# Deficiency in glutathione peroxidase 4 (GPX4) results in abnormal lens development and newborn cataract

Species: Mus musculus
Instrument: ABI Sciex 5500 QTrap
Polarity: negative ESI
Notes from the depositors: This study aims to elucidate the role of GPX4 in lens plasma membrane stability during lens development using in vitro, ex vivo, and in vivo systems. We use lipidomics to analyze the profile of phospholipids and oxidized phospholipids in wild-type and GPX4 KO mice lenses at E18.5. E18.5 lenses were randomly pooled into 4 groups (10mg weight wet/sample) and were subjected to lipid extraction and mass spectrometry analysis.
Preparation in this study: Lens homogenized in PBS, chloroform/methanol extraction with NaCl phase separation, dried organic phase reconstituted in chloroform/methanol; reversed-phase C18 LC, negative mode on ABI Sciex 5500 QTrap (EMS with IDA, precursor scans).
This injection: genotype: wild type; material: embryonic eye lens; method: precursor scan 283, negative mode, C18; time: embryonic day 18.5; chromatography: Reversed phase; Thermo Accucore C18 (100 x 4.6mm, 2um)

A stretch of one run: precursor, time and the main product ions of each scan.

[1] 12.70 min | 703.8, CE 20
254.3 (9%) / 255.2 (100%) / 256.2 (32%) / 281.2 (19%) / 281.7 (12%)
282.2 (27%) / 283.2 (11%) / 303.0 (8%) / 388.1 (8%) / 403.3 (13%)
412.0 (11%) / 434.0 (14%) / 437.2 (12%) / 438.2 (31%) / 439.3 (15%)
446.2 (14%) / 447.3 (11%) / 447.8 (17%) / 451.9 (8%) / 454.8 (9%)
460.0 (14%) / 464.2 (48%) / 465.2 (79%) / 475.9 (9%) / 479.9 (11%)
496.0 (9%) / 523.8 (8%) / 539.9 (10%) / 556.0 (12%) / 584.0 (11%)
604.0 (17%) / 624.0 (14%) / 643.9 (8%) / 663.9 (10%) / 683.8 (18%)
703.9 (50%)

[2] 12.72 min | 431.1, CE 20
173.2 (6%) / 183.0 (5%) / 217.1 (5%) / 221.0 (4%) / 263.0 (6%)
267.0 (16%) / 279.0 (10%) / 285.0 (5%) / 290.9 (7%) / 295.1 (6%)
299.0 (4%) / 301.0 (7%) / 303.1 (8%) / 304.9 (5%) / 307.0 (36%)
311.0 (18%) / 316.9 (7%) / 317.5 (7%) / 322.9 (10%) / 325.0 (10%)
327.0 (18%) / 330.9 (9%) / 334.9 (8%) / 340.9 (14%) / 343.0 (20%)
345.0 (8%) / 346.9 (12%) / 351.0 (27%) / 367.0 (7%) / 371.0 (45%)
382.9 (8%) / 385.2 (9%) / 390.9 (42%) / 391.5 (5%) / 410.9 (58%)
430.9 (100%)

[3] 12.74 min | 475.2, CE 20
141.1 (4%) / 214.2 (7%) / 247.0 (5%) / 301.0 (18%) / 303.0 (7%)
305.0 (7%) / 307.1 (17%) / 311.0 (4%) / 316.9 (7%) / 319.0 (5%)
327.0 (11%) / 329.0 (10%) / 331.0 (22%) / 333.0 (5%) / 335.0 (9%)
343.0 (4%) / 347.0 (4%) / 349.0 (6%) / 350.9 (12%) / 355.0 (16%)
356.9 (9%) / 358.9 (4%) / 367.0 (8%) / 368.9 (11%) / 370.9 (8%)
375.0 (12%) / 389.0 (7%) / 391.0 (10%) / 394.9 (26%) / 396.9 (4%)
405.1 (4%) / 410.9 (6%) / 414.9 (36%) / 434.9 (34%) / 454.9 (45%)
474.9 (100%)

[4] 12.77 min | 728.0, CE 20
281.2 (99%) / 281.6 (9%) / 282.2 (31%) / 309.2 (24%) / 403.2 (10%)
445.3 (10%) / 446.2 (24%) / 462.2 (48%) / 463.2 (36%) / 464.2 (100%)
471.9 (4%) / 480.0 (6%) / 543.9 (5%)

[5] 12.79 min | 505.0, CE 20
297.1 (9%) / 301.0 (8%) / 306.1 (7%) / 309.0 (8%) / 317.0 (15%)
319.0 (7%) / 321.0 (22%) / 325.0 (9%) / 333.0 (15%) / 339.0 (40%)
341.0 (72%) / 341.3 (13%) / 352.9 (10%) / 356.9 (23%) / 359.0 (7%)
360.9 (60%) / 361.4 (13%) / 364.9 (10%) / 367.1 (12%) / 373.0 (15%)
379.0 (12%) / 381.0 (38%) / 385.0 (28%) / 395.0 (8%) / 396.0 (7%)
397.0 (11%) / 399.0 (20%) / 401.0 (13%) / 404.9 (27%) / 417.0 (21%)
424.9 (47%) / 444.9 (54%) / 464.9 (38%) / 484.9 (40%) / 504.9 (100%)
505.3 (13%)

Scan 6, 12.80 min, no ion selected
452.2 (6%) / 703.1 (11%) / 718.9 (32%) / 728.1 (32%) / 744.9 (100%)
760.2 (6%) / 767.1 (34%) / 774.8 (7%) / 793.5 (16%)

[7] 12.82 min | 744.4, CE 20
281.3 (100%) / 282.2 (15%) / 283.2 (40%) / 309.2 (6%) / 480.2 (52%)
744.4 (61%)

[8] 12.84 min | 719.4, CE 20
255.4 (44%) / 256.3 (56%) / 282.3 (30%) / 313.0 (11%) / 330.9 (56%)
336.9 (30%) / 345.0 (67%) / 359.0 (67%) / 389.0 (44%) / 401.0 (22%)
427.0 (52%) / 430.8 (30%) / 434.9 (15%) / 435.5 (44%) / 449.0 (7%)
458.9 (22%) / 479.8 (15%) / 504.9 (11%) / 533.1 (11%) / 550.9 (41%)
574.9 (11%) / 579.1 (37%) / 678.9 (37%) / 698.9 (22%) / 719.5 (100%)

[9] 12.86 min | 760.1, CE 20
327.0 (20%) / 374.0 (18%) / 387.0 (18%) / 404.0 (15%) / 424.0 (17%)
425.9 (15%) / 432.2 (18%) / 436.2 (38%) / 446.9 (16%) / 455.9 (18%)
459.1 (18%) / 467.9 (24%) / 476.0 (18%) / 479.9 (20%) / 495.9 (24%)
511.9 (16%) / 515.9 (25%) / 520.0 (18%) / 525.9 (17%) / 533.9 (25%)
551.9 (15%) / 559.9 (20%) / 575.9 (15%) / 591.9 (15%) / 596.0 (16%)
633.9 (25%) / 635.9 (19%) / 639.9 (23%) / 659.9 (36%) / 679.9 (21%)
700.4 (50%) / 702.4 (41%) / 719.8 (35%) / 739.9 (64%) / 759.9 (100%)
760.3 (77%)

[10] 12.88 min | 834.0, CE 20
283.3 (13%) / 303.2 (100%) / 310.0 (15%) / 331.2 (28%) / 343.0 (20%)
358.9 (14%) / 362.1 (24%) / 428.0 (15%) / 436.2 (17%) / 446.0 (16%)
473.9 (16%) / 480.2 (19%) / 485.9 (26%) / 498.0 (15%) / 505.9 (22%)
508.0 (19%) / 524.0 (22%) / 529.9 (15%) / 545.0 (15%) / 566.0 (22%)
569.9 (13%) / 586.0 (20%) / 589.8 (24%) / 630.0 (21%) / 652.8 (15%)
673.9 (32%) / 689.8 (19%) / 693.9 (18%) / 713.9 (34%) / 753.8 (49%)
766.3 (27%) / 773.9 (57%) / 787.6 (13%) / 813.8 (29%) / 814.0 (23%)
833.8 (61%)

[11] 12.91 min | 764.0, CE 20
241.2 (6%) / 255.3 (9%) / 310.9 (5%) / 331.2 (5%) / 356.9 (5%)
375.0 (5%) / 387.0 (7%) / 388.2 (11%) / 389.2 (7%) / 399.0 (5%)
407.2 (12%) / 436.2 (5%) / 455.9 (6%) / 458.0 (5%) / 485.9 (9%)
494.0 (5%) / 515.9 (5%) / 536.0 (6%) / 539.9 (5%) / 563.5 (7%)
563.9 (6%) / 577.9 (5%) / 579.9 (5%) / 597.8 (5%) / 617.9 (13%)
619.9 (7%) / 663.9 (10%) / 683.8 (8%) / 703.9 (11%) / 704.4 (15%)
717.5 (100%) / 717.8 (7%) / 718.5 (43%) / 724.0 (5%) / 743.9 (11%)
763.9 (21%)

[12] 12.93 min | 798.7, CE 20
299.0 (12%) / 309.3 (11%) / 333.3 (11%) / 335.2 (37%) / 337.3 (100%)
345.0 (10%) / 365.4 (24%) / 405.0 (10%) / 439.1 (10%) / 459.1 (13%)
462.9 (12%) / 464.9 (15%) / 466.3 (20%) / 487.0 (10%) / 488.9 (11%)
493.0 (13%) / 514.9 (14%) / 530.9 (17%) / 535.0 (12%) / 539.0 (15%)
550.8 (11%) / 594.9 (19%) / 618.9 (13%) / 638.9 (24%) / 652.8 (18%)
654.9 (10%) / 658.9 (15%) / 698.9 (14%) / 699.1 (12%) / 718.9 (20%)
730.4 (13%) / 738.9 (26%) / 758.8 (15%) / 778.8 (16%) / 780.9 (14%)
798.9 (48%)

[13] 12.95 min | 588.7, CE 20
318.9 (16%) / 321.1 (24%) / 325.0 (16%) / 327.0 (17%) / 333.4 (16%)
355.0 (19%) / 364.9 (41%) / 377.0 (17%) / 379.0 (29%) / 380.9 (20%)
385.0 (47%) / 393.0 (19%) / 396.9 (23%) / 402.9 (28%) / 404.9 (36%)
416.9 (27%) / 421.0 (20%) / 422.9 (15%) / 424.9 (40%) / 440.9 (15%)
442.9 (20%) / 444.9 (30%) / 448.9 (27%) / 460.9 (20%) / 464.9 (35%)
469.0 (37%) / 469.9 (16%) / 484.9 (26%) / 485.1 (15%) / 488.9 (42%)
508.9 (47%) / 528.9 (55%) / 548.9 (34%) / 549.4 (15%) / 569.0 (70%)
588.9 (100%)

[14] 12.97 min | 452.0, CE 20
188.1 (5%) / 254.0 (5%) / 255.2 (5%) / 287.9 (7%) / 300.0 (8%)
304.0 (15%) / 306.0 (6%) / 308.0 (34%) / 312.0 (10%) / 317.9 (7%)
320.1 (5%) / 322.0 (4%) / 326.0 (17%) / 328.0 (10%) / 330.1 (6%)
332.0 (29%) / 334.0 (7%) / 335.0 (5%) / 341.9 (10%) / 344.0 (5%)
346.0 (8%) / 347.9 (8%) / 352.0 (22%) / 366.0 (4%) / 372.0 (29%)
372.3 (7%) / 382.0 (8%) / 383.9 (5%) / 389.9 (6%) / 391.9 (41%)
405.9 (5%) / 406.2 (10%) / 407.9 (6%) / 411.9 (33%) / 432.0 (38%)
451.9 (100%)

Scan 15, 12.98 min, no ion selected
410.0 (15%) / 431.2 (7%) / 716.8 (35%) / 730.7 (7%) / 745.0 (100%)
767.2 (22%) / 795.3 (6%)

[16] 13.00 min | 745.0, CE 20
255.2 (12%) / 281.2 (100%) / 282.2 (23%) / 283.2 (24%) / 283.5 (4%)
284.2 (9%) / 392.9 (5%) / 398.9 (5%) / 436.9 (4%) / 440.9 (5%)
463.1 (5%) / 480.2 (8%) / 493.0 (5%) / 506.4 (8%) / 540.9 (11%)
580.9 (11%) / 645.0 (5%) / 665.0 (6%) / 705.0 (6%) / 724.9 (14%)
744.8 (24%) / 745.4 (23%)

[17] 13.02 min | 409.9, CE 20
131.0 (8%) / 306.0 (57%) / 310.0 (27%) / 329.9 (11%) / 350.0 (59%)
361.9 (11%) / 369.9 (48%) / 389.9 (16%) / 409.9 (100%) / 410.2 (76%)

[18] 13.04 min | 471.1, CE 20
113.4 (7%) / 293.0 (4%) / 299.1 (9%) / 303.0 (8%) / 305.0 (11%)
305.4 (5%) / 307.0 (29%) / 311.0 (5%) / 315.0 (8%) / 319.0 (6%)
322.1 (5%) / 323.0 (7%) / 323.2 (5%) / 325.0 (13%) / 327.0 (28%)
331.0 (17%) / 341.0 (8%) / 343.0 (14%) / 345.0 (8%) / 347.1 (10%)
351.0 (14%) / 362.9 (5%) / 365.0 (9%) / 366.9 (23%) / 371.0 (27%)
385.0 (11%) / 387.0 (9%) / 390.9 (37%) / 403.0 (7%) / 410.9 (45%)
423.0 (5%) / 427.2 (5%) / 430.9 (48%) / 451.0 (49%) / 470.9 (100%)
471.3 (15%)

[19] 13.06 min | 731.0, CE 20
282.2 (19%) / 341.0 (25%) / 347.0 (19%) / 351.1 (21%) / 375.0 (23%)
393.0 (27%) / 396.9 (29%) / 405.0 (20%) / 410.9 (19%) / 418.9 (19%)
425.0 (21%) / 433.0 (25%) / 450.0 (19%) / 459.0 (32%) / 460.9 (26%)
466.2 (25%) / 466.9 (23%) / 475.0 (22%) / 486.8 (19%) / 491.0 (31%)
496.9 (20%) / 505.0 (21%) / 526.9 (29%) / 542.9 (30%) / 546.9 (22%)
564.9 (25%) / 586.9 (22%) / 590.9 (30%) / 606.9 (21%) / 630.9 (35%)
643.0 (24%) / 650.8 (27%) / 670.9 (31%) / 690.9 (42%) / 710.9 (64%)
730.8 (100%)

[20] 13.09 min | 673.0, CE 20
328.9 (36%) / 341.1 (29%) / 355.1 (25%) / 357.0 (27%) / 373.0 (24%)
380.9 (36%) / 387.1 (35%) / 400.9 (23%) / 402.9 (27%) / 408.9 (25%)
417.1 (24%) / 421.0 (35%) / 426.9 (30%) / 428.9 (48%) / 438.9 (31%)
445.0 (33%) / 448.9 (98%) / 466.9 (52%) / 468.9 (61%) / 476.9 (31%)
482.9 (23%) / 488.9 (77%) / 490.9 (30%) / 492.9 (36%) / 502.9 (52%)
506.9 (37%) / 508.9 (34%) / 512.9 (28%) / 528.9 (49%) / 532.9 (33%)
572.9 (64%) / 592.9 (30%) / 612.8 (27%) / 632.9 (57%) / 652.9 (81%)
672.9 (100%)

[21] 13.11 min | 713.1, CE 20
322.9 (31%) / 325.0 (33%) / 398.9 (27%) / 413.0 (52%) / 417.0 (44%)
428.9 (40%) / 440.9 (26%) / 444.9 (47%) / 448.9 (69%) / 454.9 (34%)
462.9 (25%) / 464.9 (31%) / 466.9 (48%) / 469.0 (56%) / 472.9 (28%)
480.9 (49%) / 486.9 (31%) / 488.9 (46%) / 492.8 (26%) / 500.9 (54%)
509.0 (94%) / 513.0 (37%) / 526.9 (41%) / 529.0 (37%) / 548.9 (62%)
552.8 (59%) / 572.9 (51%) / 588.9 (35%) / 592.9 (56%) / 608.9 (25%)
632.9 (85%) / 652.9 (100%) / 672.9 (100%) / 692.9 (85%) / 712.9 (84%)
713.1 (32%)

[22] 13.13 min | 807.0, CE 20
255.2 (20%) / 256.3 (39%) / 257.2 (13%) / 281.3 (39%) / 282.2 (27%)
283.2 (18%) / 359.2 (11%) / 361.3 (21%) / 362.2 (15%) / 391.0 (14%)
448.9 (12%) / 481.2 (14%) / 482.2 (10%) / 496.9 (15%) / 502.9 (22%)
508.2 (17%) / 562.8 (16%) / 582.8 (12%) / 603.0 (13%) / 618.9 (13%)
626.9 (10%) / 641.0 (10%) / 642.9 (20%) / 646.9 (17%) / 666.9 (14%)
687.0 (18%) / 701.0 (14%) / 706.9 (19%) / 726.8 (12%) / 742.9 (14%)
746.4 (50%) / 746.8 (12%) / 747.4 (100%) / 766.9 (25%) / 786.9 (22%)
806.9 (18%)

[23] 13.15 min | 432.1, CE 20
155.1 (3%) / 175.0 (3%) / 181.0 (4%) / 218.1 (4%) / 240.0 (4%)
244.0 (3%) / 248.0 (3%) / 268.0 (4%) / 284.0 (4%) / 302.0 (3%)
304.0 (9%) / 305.1 (3%) / 306.0 (2%) / 308.0 (11%) / 310.0 (4%)
312.0 (10%) / 318.0 (3%) / 324.0 (12%) / 326.0 (5%) / 328.0 (7%)
332.0 (18%) / 336.1 (3%) / 344.0 (9%) / 346.0 (3%) / 348.0 (7%)
348.9 (3%) / 352.0 (22%) / 353.9 (2%) / 364.0 (5%) / 366.0 (3%)
368.1 (5%) / 372.0 (29%) / 391.9 (33%) / 411.9 (27%) / 414.0 (3%)
431.9 (100%)

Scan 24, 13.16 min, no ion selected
718.0 (14%) / 728.9 (5%) / 745.0 (100%) / 766.9 (17%) / 790.1 (10%)
807.1 (14%) / 833.8 (8%) / 858.2 (13%)

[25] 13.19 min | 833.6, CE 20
281.3 (59%) / 282.2 (52%) / 283.2 (89%) / 310.3 (9%) / 331.8 (9%)
340.1 (30%) / 380.0 (14%) / 400.0 (11%) / 417.9 (15%) / 426.0 (17%)
466.0 (32%) / 489.8 (11%) / 505.9 (10%) / 507.1 (14%) / 508.3 (23%)
509.2 (18%) / 514.0 (9%) / 520.8 (15%) / 526.0 (13%) / 547.8 (9%)
549.9 (20%) / 563.9 (11%) / 569.9 (15%) / 576.8 (27%) / 609.0 (9%)
629.8 (13%) / 673.8 (23%) / 693.8 (41%) / 714.0 (9%) / 730.0 (14%)
733.8 (12%) / 772.4 (27%) / 773.4 (100%) / 787.7 (23%) / 813.9 (18%)
833.8 (15%)

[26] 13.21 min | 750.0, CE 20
227.2 (8%) / 255.3 (7%) / 255.6 (9%) / 301.2 (8%) / 303.2 (81%)
305.2 (14%) / 329.2 (8%) / 331.3 (100%) / 403.2 (11%) / 411.9 (5%)
418.0 (10%) / 418.2 (5%) / 436.2 (43%) / 446.2 (24%) / 464.2 (63%)
480.2 (14%) / 541.9 (6%) / 690.0 (6%) / 690.4 (17%) / 729.9 (7%)
750.4 (12%)

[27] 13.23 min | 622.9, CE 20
305.2 (19%) / 307.1 (10%) / 329.0 (11%) / 333.0 (14%) / 338.9 (13%)
357.0 (14%) / 371.1 (15%) / 375.0 (28%) / 379.0 (22%) / 385.0 (11%)
394.9 (11%) / 398.9 (21%) / 405.0 (10%) / 411.0 (15%) / 415.0 (14%)
419.0 (28%) / 436.9 (13%) / 438.9 (18%) / 442.9 (12%) / 447.0 (14%)
458.9 (14%) / 462.9 (19%) / 476.9 (16%) / 478.9 (17%) / 482.9 (26%)
497.0 (10%) / 498.9 (25%) / 502.9 (23%) / 517.0 (17%) / 522.9 (23%)
539.0 (16%) / 542.9 (29%) / 562.9 (36%) / 582.9 (32%) / 602.9 (35%)
622.9 (100%)

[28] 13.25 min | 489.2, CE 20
177.1 (4%) / 207.0 (7%) / 267.0 (4%) / 285.0 (18%) / 297.1 (8%)
303.0 (4%) / 305.0 (13%) / 313.0 (12%) / 315.0 (10%) / 316.9 (9%)
321.0 (19%) / 323.0 (10%) / 325.0 (23%) / 339.1 (5%) / 341.0 (6%)
342.9 (14%) / 345.0 (16%) / 349.0 (10%) / 357.1 (7%) / 361.0 (10%)
363.0 (9%) / 363.4 (5%) / 365.0 (17%) / 367.0 (6%) / 369.0 (20%)
380.9 (9%) / 385.0 (15%) / 389.0 (34%) / 401.0 (7%) / 402.9 (5%)
408.9 (29%) / 428.9 (37%) / 448.9 (42%) / 468.9 (36%) / 488.9 (100%)
489.3 (11%)

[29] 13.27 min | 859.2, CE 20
306.9 (47%) / 309.2 (37%) / 319.0 (48%) / 334.9 (39%) / 341.0 (43%)
355.0 (49%) / 361.0 (63%) / 371.2 (30%) / 374.9 (33%) / 410.9 (30%)
460.9 (29%) / 513.0 (34%) / 544.9 (74%) / 551.0 (64%) / 554.9 (38%)
562.9 (37%) / 563.8 (38%) / 573.0 (29%) / 574.9 (52%) / 594.9 (52%)
601.0 (35%) / 611.0 (33%) / 614.9 (76%) / 632.9 (36%) / 634.9 (33%)
655.0 (33%) / 662.9 (63%) / 666.9 (29%) / 672.8 (43%) / 699.1 (47%)
714.9 (70%) / 738.8 (33%) / 758.9 (44%) / 778.9 (44%) / 798.9 (39%)
799.5 (100%)

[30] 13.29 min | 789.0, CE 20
327.0 (28%) / 365.0 (32%) / 369.3 (27%) / 371.0 (54%) / 372.9 (29%)
382.9 (31%) / 393.0 (33%) / 416.9 (38%) / 418.9 (30%) / 447.0 (32%)
480.9 (33%) / 492.0 (28%) / 493.4 (43%) / 498.9 (28%) / 503.0 (28%)
505.0 (31%) / 524.9 (35%) / 528.9 (32%) / 534.9 (37%) / 538.9 (37%)
545.0 (40%) / 564.9 (88%) / 585.0 (49%) / 604.9 (35%) / 622.9 (35%)
624.9 (68%) / 640.9 (31%) / 644.8 (28%) / 688.9 (49%) / 708.9 (65%)
728.9 (32%) / 729.5 (50%) / 748.9 (96%) / 768.9 (65%) / 788.8 (100%)
789.0 (31%)

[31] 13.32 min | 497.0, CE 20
273.0 (5%) / 303.0 (7%) / 305.0 (15%) / 307.0 (5%) / 309.1 (5%)
313.0 (25%) / 321.0 (5%) / 323.1 (6%) / 327.0 (10%) / 329.0 (10%)
333.0 (31%) / 337.0 (8%) / 342.9 (6%) / 345.0 (4%) / 349.0 (8%)
351.0 (6%) / 353.0 (20%) / 357.0 (11%) / 363.0 (6%) / 371.0 (9%)
373.0 (14%) / 377.0 (8%) / 381.1 (4%) / 386.9 (4%) / 388.9 (6%)
393.0 (11%) / 397.0 (23%) / 409.0 (6%) / 410.9 (4%) / 413.0 (4%)
416.9 (28%) / 429.0 (5%) / 436.9 (32%) / 457.0 (20%) / 476.9 (30%)
496.9 (100%)

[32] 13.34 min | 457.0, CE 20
121.0 (5%) / 171.0 (4%) / 199.0 (6%) / 225.0 (4%) / 301.0 (18%)
303.0 (4%) / 304.0 (4%) / 304.9 (10%) / 306.9 (6%) / 309.0 (5%)
311.0 (4%) / 313.1 (18%) / 319.0 (14%) / 329.0 (29%) / 331.0 (6%)
333.0 (16%) / 337.0 (11%) / 345.2 (6%) / 346.9 (5%) / 348.0 (4%)
348.9 (4%) / 350.9 (6%) / 352.9 (15%) / 356.9 (22%) / 357.4 (5%)
359.0 (9%) / 369.0 (17%) / 371.0 (6%) / 373.0 (15%) / 376.9 (27%)
389.0 (4%) / 396.9 (35%) / 416.9 (24%) / 436.9 (33%) / 437.1 (8%)
457.0 (100%)

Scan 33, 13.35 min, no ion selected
410.6 (5%) / 433.0 (9%) / 457.2 (11%) / 481.0 (7%) / 660.5 (9%)
730.2 (12%) / 745.1 (100%) / 766.5 (28%) / 806.1 (9%) / 831.7 (8%)
855.2 (6%)

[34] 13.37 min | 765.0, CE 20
307.0 (26%) / 323.1 (19%) / 337.0 (33%) / 365.0 (32%) / 390.9 (22%)
396.9 (28%) / 407.0 (20%) / 414.9 (30%) / 440.9 (26%) / 460.9 (40%)
468.9 (32%) / 471.0 (24%) / 473.0 (29%) / 475.0 (32%) / 477.0 (41%)
478.9 (57%) / 492.9 (41%) / 510.9 (19%) / 513.9 (19%) / 538.9 (28%)
540.9 (22%) / 544.9 (33%) / 551.0 (21%) / 560.9 (50%) / 564.9 (30%)
596.9 (23%) / 604.9 (54%) / 618.9 (26%) / 620.9 (29%) / 665.0 (55%)
681.0 (36%) / 684.9 (39%) / 704.5 (22%) / 724.9 (24%) / 744.9 (23%)
764.9 (100%)

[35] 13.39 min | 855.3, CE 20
303.2 (38%) / 304.2 (14%) / 304.4 (4%) / 305.2 (6%) / 306.2 (6%)
332.3 (11%) / 365.1 (4%) / 450.9 (4%) / 611.0 (7%) / 795.4 (100%)

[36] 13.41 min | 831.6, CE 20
281.2 (41%) / 282.2 (24%) / 307.2 (11%) / 308.2 (15%) / 481.1 (4%)
488.3 (6%) / 489.2 (8%) / 506.2 (29%) / 507.3 (28%) / 509.3 (6%)
771.4 (100%)

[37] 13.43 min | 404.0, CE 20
300.0 (24%) / 321.8 (33%) / 344.0 (11%) / 364.0 (15%) / 384.0 (82%)
404.0 (100%) / 404.3 (4%)

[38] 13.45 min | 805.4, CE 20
255.2 (30%) / 256.2 (24%) / 281.2 (20%) / 282.2 (22%) / 463.2 (7%)
480.2 (25%) / 481.3 (19%) / 506.3 (29%) / 507.2 (14%) / 604.9 (6%)
745.4 (100%) / 746.4 (4%)

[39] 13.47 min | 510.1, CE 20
344.0 (36%) / 345.0 (64%) / 410.0 (59%) / 449.9 (9%) / 509.9 (100%)
510.3 (91%)

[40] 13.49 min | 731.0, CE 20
299.0 (12%) / 303.0 (9%) / 309.0 (10%) / 319.3 (15%) / 320.9 (14%)
329.1 (10%) / 347.1 (12%) / 389.0 (10%) / 396.9 (16%) / 399.0 (11%)
406.2 (10%) / 423.1 (13%) / 424.0 (15%) / 440.8 (9%) / 442.9 (23%)
451.0 (15%) / 453.0 (12%) / 463.0 (21%) / 466.9 (11%) / 478.9 (10%)
486.9 (11%) / 487.0 (16%) / 489.0 (14%) / 522.9 (9%) / 526.9 (20%)
546.9 (18%) / 563.0 (28%) / 566.9 (19%) / 586.9 (20%) / 607.0 (29%)
630.9 (22%) / 650.9 (15%) / 670.8 (19%) / 690.9 (31%) / 710.8 (27%)
730.9 (100%)
